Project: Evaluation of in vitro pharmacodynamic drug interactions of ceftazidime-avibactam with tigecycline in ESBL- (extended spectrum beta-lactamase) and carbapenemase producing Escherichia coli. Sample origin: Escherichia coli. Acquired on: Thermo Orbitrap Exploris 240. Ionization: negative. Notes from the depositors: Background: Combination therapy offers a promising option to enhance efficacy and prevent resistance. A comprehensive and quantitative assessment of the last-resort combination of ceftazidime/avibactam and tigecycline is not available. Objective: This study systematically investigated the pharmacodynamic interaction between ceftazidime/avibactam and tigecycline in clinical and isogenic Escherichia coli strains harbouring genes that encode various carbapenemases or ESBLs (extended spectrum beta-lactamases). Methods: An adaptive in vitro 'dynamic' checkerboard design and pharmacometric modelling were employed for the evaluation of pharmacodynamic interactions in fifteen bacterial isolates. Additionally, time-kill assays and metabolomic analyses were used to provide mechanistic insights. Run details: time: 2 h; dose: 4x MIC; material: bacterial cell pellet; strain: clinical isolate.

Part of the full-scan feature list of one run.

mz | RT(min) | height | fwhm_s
60.0174 | 0.01 | 2.4e6 | 1
124.0518 | 0.02 | 8.3e5 | 6
90.0099 | 0.02 | 3.2e5 | 1
132.0569 | 0.05 | 7.4e5 | 5
194.9061 | 0.07 | 1.6e6 | 4
159.0679 | 0.09 | 6.9e5 | 5
107.0381 | 0.09 | 1.3e5 | 6
171.8320 | 0.12 | 2.1e5 | 6
90.0099 | 0.16 | 2.4e5 | 3
60.0174 | 0.17 | 2.5e6 | 3
61.0182 | 0.17 | 2.1e6 | 4
171.8320 | 0.17 | 2.1e5 | 4
121.0297 | 0.17 | 8.5e4 | 14
171.8319 | 0.22 | 1.7e5 | 5
136.8634 | 0.22 | 9.2e4 | 9
61.0182 | 0.24 | 2.0e6 | 8
106.0391 | 0.25 | 9.5e4 | 4
117.0207 | 0.31 | 7.9e4 | 4
194.9060 | 0.34 | 1.9e6 | 13
171.8321 | 0.34 | 2.3e5 | 12
328.1689 | 0.34 | 8.3e4 | 34
121.0296 | 0.34 | 7.7e4 | 4
66.0098 | 0.37 | 3.6e5 | 8
90.0099 | 0.37 | 2.8e5 | 7
146.0555 | 0.37 | 8.0e4 | 12
136.8634 | 0.38 | 9.9e4 | 20
240.1006 | 0.38 | 7.4e4 | 7
213.0896 | 0.40 | 3.8e5 | 6
172.0631 | 0.40 | 3.6e5 | 7
123.0566 | 0.40 | 3.3e5 | 16
169.0522 | 0.40 | 1.5e5 | 6
107.0381 | 0.40 | 1.3e5 | 7
201.0784 | 0.40 | 9.5e4 | 7
164.0832 | 0.40 | 7.9e4 | 8
145.0522 | 0.41 | 9.6e5 | 8
132.0569 | 0.41 | 8.5e5 | 7
130.0412 | 0.41 | 6.9e5 | 6
105.0460 | 0.41 | 4.1e5 | 7
184.0631 | 0.41 | 2.1e5 | 6
185.0835 | 0.41 | 2.0e5 | 6
